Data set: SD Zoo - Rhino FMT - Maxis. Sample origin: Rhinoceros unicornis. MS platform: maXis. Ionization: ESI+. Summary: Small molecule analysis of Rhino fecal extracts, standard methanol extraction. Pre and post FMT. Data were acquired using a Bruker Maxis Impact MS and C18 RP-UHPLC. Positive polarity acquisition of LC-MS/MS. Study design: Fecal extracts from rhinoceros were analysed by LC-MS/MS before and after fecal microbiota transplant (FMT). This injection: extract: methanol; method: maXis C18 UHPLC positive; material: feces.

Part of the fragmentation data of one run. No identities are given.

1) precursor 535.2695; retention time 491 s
123.0410 15
137.0574 9
165.0498 7
181.0848 14
193.0845 7
196.1061 6
197.0764 7
235.0916 7
237.1106 12
249.1484 6
251.1290 8
255.1224 8
305.1379 6
311.1471 10
345.1520 6
463.2846 6
533.2664 8
535.2721 100

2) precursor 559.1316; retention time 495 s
123.0437 7
137.0580 5
179.1057 5
181.0841 7
195.1018 4
197.0820 4
207.1012 3
211.0925 4
223.0933 3
237.1062 5
251.1218 3
253.1397 3
255.1223 5
295.1528 6
301.2133 3
309.1660 5
557.2944 9
559.1301 100

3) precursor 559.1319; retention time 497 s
123.0417 17
123.0805 5
151.0720 5
177.0852 7
181.0833 9
197.0762 8
209.0783 4
224.0619 4
237.1086 12
251.1252 6
271.1094 6
272.1121 4
279.1580 6
311.1495 10
325.1635 4
369.1733 4
557.3068 7
559.1301 100

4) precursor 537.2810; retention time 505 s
195.1001 12
197.0783 13
207.0994 8
211.0947 9
251.1259 9
282.2776 9
293.1323 10
295.1522 9
352.1826 9
355.0608 8
435.2438 8
437.2707 13
447.2156 9
449.2331 9
507.2652 8
535.2716 94
535.3751 8
537.2853 100

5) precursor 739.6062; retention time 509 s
123.0399 12
137.0573 5
164.9216 4
181.0836 6
209.0760 5
223.0969 5
237.1116 8
253.1015 6
269.1365 5
295.1518 6
329.1562 4
369.1872 5
381.1880 12
381.2994 100
382.3019 15
383.1644 4
425.2223 4

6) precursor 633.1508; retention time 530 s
123.0450 3
137.0566 4
181.0844 3
197.0770 5
235.1290 4
237.1108 4
239.1298 3
253.1001 3
255.1193 3
285.0088 3
295.1518 7
311.1487 3
327.1423 4
329.1567 5
329.2443 3
357.0706 4
631.3118 3
633.1500 100

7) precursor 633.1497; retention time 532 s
123.0409 5
137.0577 10
181.0835 7
226.9527 7
238.1183 4
253.1048 6
271.1138 5
293.1347 4
296.1529 5
309.1671 6
313.1202 6
313.1615 5
314.9691 4
323.1541 4
329.1561 15
353.1877 5
631.3251 7
633.1477 100

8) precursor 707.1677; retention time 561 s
123.0436 4
124.0877 2
137.0582 5
195.0985 3
197.0811 4
223.0639 2
235.1293 2
237.1098 5
277.1409 2
293.1383 3
295.1552 4
311.1432 3
351.1799 2
357.0645 3
369.1841 3
425.2192 2
705.3719 2
707.1664 100

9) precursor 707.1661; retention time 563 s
123.0418 19
137.0588 13
179.0671 13
181.0841 8
193.0820 11
197.0804 15
209.0806 9
211.0977 8
221.1156 8
237.1105 22
252.8781 9
255.1173 8
267.1217 8
295.1530 8
309.1628 8
407.1991 9
705.3862 12
707.1711 100

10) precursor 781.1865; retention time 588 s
123.0406 7
181.0859 3
195.1000 3
197.0785 3
209.0832 3
211.0958 4
235.1314 3
237.1069 4
295.1528 4
309.1720 3
335.1883 4
355.0723 3
365.1918 4
369.1852 3
381.1896 5
385.1829 4
425.2153 4
781.1873 100

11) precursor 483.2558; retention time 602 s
123.0424 74
137.0575 29
165.0518 19
179.0676 36
181.0835 56
193.0841 22
195.0994 37
209.0781 34
223.0937 26
235.1310 34
237.1092 100
238.1119 21
293.1350 31
295.1504 60
311.1464 19
481.2416 28
481.2722 21
483.2589 35

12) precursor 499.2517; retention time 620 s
123.0416 100
137.0565 58
179.0668 38
179.1049 22
181.0840 58
193.0842 29
195.0985 53
197.0789 30
223.0951 29
235.1324 28
237.1099 96
251.1273 28
255.1208 31
267.1229 27
295.1512 46
309.1684 33
311.1478 37
369.1866 26

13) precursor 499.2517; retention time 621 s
123.0421 100
158.9652 28
179.0683 49
181.0835 72
193.0834 47
195.1002 60
197.0793 29
209.0788 40
223.0939 29
235.1291 39
237.1092 98
251.1264 29
255.1209 50
295.1516 56
309.1663 27
325.1593 32
369.1888 27
497.2754 30

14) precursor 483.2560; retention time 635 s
123.0416 75
137.0581 47
179.0681 35
181.0841 62
193.0839 34
195.1010 75
209.0787 43
223.0961 42
235.1300 34
237.1091 100
251.1258 32
293.1377 32
295.1521 62
351.1765 22
353.1960 33
481.2403 37
481.2756 22
483.2537 42

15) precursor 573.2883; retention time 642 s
123.0432 100
137.0571 43
181.0833 66
193.0826 25
195.0988 39
197.0792 32
211.0930 29
237.1101 49
239.1271 26
251.1273 23
253.1378 31
255.1242 31
269.1349 23
295.1522 34
311.1444 38
329.1550 33
571.3038 26
573.2964 27

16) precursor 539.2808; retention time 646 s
123.0420 81
137.0578 50
179.0673 35
181.0850 54
193.0827 39
195.0982 38
209.0773 36
235.1313 40
237.1113 100
251.1238 39
277.1440 30
293.1368 37
293.1715 26
295.1528 73
307.1468 27
351.1828 29
537.2603 28
539.2852 38

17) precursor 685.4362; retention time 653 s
123.0427 4
137.0575 2
181.0841 3
197.0794 3
209.0780 3
223.0939 2
226.9505 2
237.1090 4
255.1206 2
295.1526 3
311.1460 2
325.1630 3
329.1613 3
369.1895 2
381.1882 2
385.1821 3
397.1777 2
685.4355 100

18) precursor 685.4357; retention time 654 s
123.0417 4
137.0590 3
181.0833 3
197.0788 3
209.0771 2
216.9233 2
223.0942 2
226.9510 2
237.1097 3
251.1277 2
255.1213 3
295.1512 3
311.1466 2
323.1480 2
325.1616 3
329.1578 3
369.1871 2
685.4362 100

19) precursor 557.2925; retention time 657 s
123.0421 100
137.0568 40
158.9638 42
179.0682 40
181.0830 66
193.0831 39
195.0993 48
197.0786 65
211.0937 30
226.9542 48
237.1085 71
239.1265 33
251.1270 49
253.1052 37
295.1519 93
309.1678 35
311.1482 73
557.2891 33

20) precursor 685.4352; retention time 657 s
123.0425 2
137.0575 2
158.9639 1
181.0833 2
195.0994 1
197.0789 1
223.0930 1
226.9522 1
237.1093 2
251.1263 1
255.1208 1
295.1528 1
311.1451 1
325.1609 1
329.1569 1
369.1858 1
381.1845 1
685.4354 100

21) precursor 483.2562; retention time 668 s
123.0416 89
137.0571 33
163.0742 21
179.0681 36
181.0816 39
195.0999 43
221.1148 27
223.0941 35
235.1283 43
237.1103 100
251.1254 26
255.1204 22
295.1524 56
351.1778 22
353.1914 33
481.2359 27
481.2654 26
483.2572 33

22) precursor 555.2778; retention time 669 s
123.0416 100
137.0568 47
181.0838 72
193.0846 34
195.0989 70
197.0774 47
209.0791 33
223.0930 30
226.9508 30
235.1324 28
237.1104 72
251.1259 43
253.1047 25
255.1200 36
295.1512 44
311.1455 49
553.2960 28
555.2800 25

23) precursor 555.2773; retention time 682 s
123.0418 100
137.0570 29
179.0684 34
181.0834 65
193.0864 47
195.0995 46
197.0786 29
223.0964 30
235.1316 39
237.1093 79
251.1230 33
253.1053 27
253.1399 27
295.1513 39
309.1678 28
311.1484 26
553.2850 26
555.2833 27

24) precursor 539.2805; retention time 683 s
123.0418 33
137.0581 10
177.0885 10
181.0834 19
193.0826 12
195.0997 20
237.1104 28
251.1244 12
255.1217 12
281.2980 20
282.2803 100
283.2805 24
293.1371 13
295.1511 26
299.3056 20
537.2589 16
537.2985 11
539.2777 11

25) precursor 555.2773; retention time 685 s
123.0415 100
137.0577 41
179.0674 37
179.1036 26
181.0841 59
193.0830 27
195.0994 49
197.0794 42
221.1159 28
226.9513 29
237.1094 77
251.1280 37
255.1200 30
293.1383 31
295.1492 57
311.1469 31
553.2908 29
555.2731 44

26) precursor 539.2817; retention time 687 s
123.0426 61
179.0683 18
181.0842 35
193.0839 22
195.1004 32
197.0780 20
200.9547 24
209.0795 29
235.1318 21
237.1097 59
251.1239 21
282.2794 100
283.2813 26
293.1387 19
295.1510 41
299.3054 33
351.1801 25
537.2656 22

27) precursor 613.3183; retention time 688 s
123.0416 100
137.0592 68
181.0848 65
193.0832 37
195.1007 57
197.0755 66
209.0778 63
226.9536 43
237.1096 84
251.1257 44
255.1254 41
283.1189 36
295.1509 61
311.1499 57
323.1453 45
329.1575 51
611.3062 46
613.3209 38

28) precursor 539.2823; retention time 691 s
123.0415 39
137.0581 22
179.0677 25
181.0842 30
193.0845 23
195.0997 38
197.0788 21
209.0754 20
235.1326 25
237.1105 56
251.1239 22
282.2796 100
293.1386 19
295.1524 47
299.3047 21
351.1788 21
537.2610 19
539.2852 23

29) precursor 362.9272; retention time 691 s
90.9771 100
123.0422 12
158.9642 60
161.0202 8
179.0686 15
191.0690 15
193.0824 27
195.0990 16
209.0765 10
226.9504 25
237.1133 18
275.1625 11
295.1519 10
305.1362 11
307.1491 12
361.1642 11
361.1935 13
361.2323 12

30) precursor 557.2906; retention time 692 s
123.0419 77
137.0585 52
179.0682 34
181.0838 82
193.0833 33
195.0999 59
197.0787 40
209.0776 34
223.0941 24
237.1109 100
251.1245 24
255.1185 46
277.1391 22
295.1525 58
311.1470 35
369.1878 25
555.2820 29
557.2877 29

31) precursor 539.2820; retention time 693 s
123.0415 66
137.0579 28
177.0878 29
179.0679 28
181.0848 34
195.1000 42
200.9528 27
223.0923 24
235.1306 41
237.1101 100
251.1263 36
267.1216 26
281.2930 25
282.2803 95
283.2835 25
295.1519 54
537.2590 25
539.2823 31

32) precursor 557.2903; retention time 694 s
123.0421 97
137.0589 45
158.9628 31
179.0683 46
179.1048 23
181.0837 100
193.0833 41
195.1005 58
197.0784 46
209.0777 42
237.1104 91
251.1253 46
255.1228 23
295.1529 59
309.1671 27
311.1451 52
555.2840 33
557.2903 31

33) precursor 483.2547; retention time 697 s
123.0416 78
179.0669 31
181.0841 37
193.0834 28
195.0990 41
209.0790 24
221.1155 21
223.0950 27
235.1287 24
237.1098 100
251.1252 27
255.1215 22
295.1516 49
311.1434 19
351.1788 26
353.1942 23
481.2402 37
483.2562 29

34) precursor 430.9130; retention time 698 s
90.9778 86
121.0640 10
123.0395 32
137.0569 10
158.9634 100
181.0824 14
183.0636 15
195.0983 10
207.0983 9
209.0773 15
211.0929 14
223.0913 12
226.9507 29
255.1178 11
281.1401 9
295.1126 18
429.2370 12
429.3149 12

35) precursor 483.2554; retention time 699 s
123.0408 53
137.0565 21
177.0879 23
179.0674 32
181.0841 28
193.0843 30
195.1001 37
197.0795 21
209.0792 20
223.0958 16
235.1309 18
237.1098 100
251.1251 17
295.1522 41
311.1466 17
351.1797 17
353.1943 17
483.2581 25

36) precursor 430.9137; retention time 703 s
90.9773 55
123.0419 25
137.0578 9
156.9869 10
158.9644 100
179.0680 11
181.0838 14
195.0978 8
209.0806 17
223.0939 11
226.9511 39
237.1129 13
295.1142 19
296.1595 8
375.2089 11
376.2115 9
429.2120 8
429.3070 8

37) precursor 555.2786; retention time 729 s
90.9781 31
123.0414 6
158.9650 69
181.0827 6
184.8902 5
195.0978 7
200.9532 14
209.0811 6
216.9227 95
218.9197 12
226.8777 5
226.9511 100
237.1122 7
251.1240 8
295.1530 11
309.1258 6
553.3026 7
555.2719 5
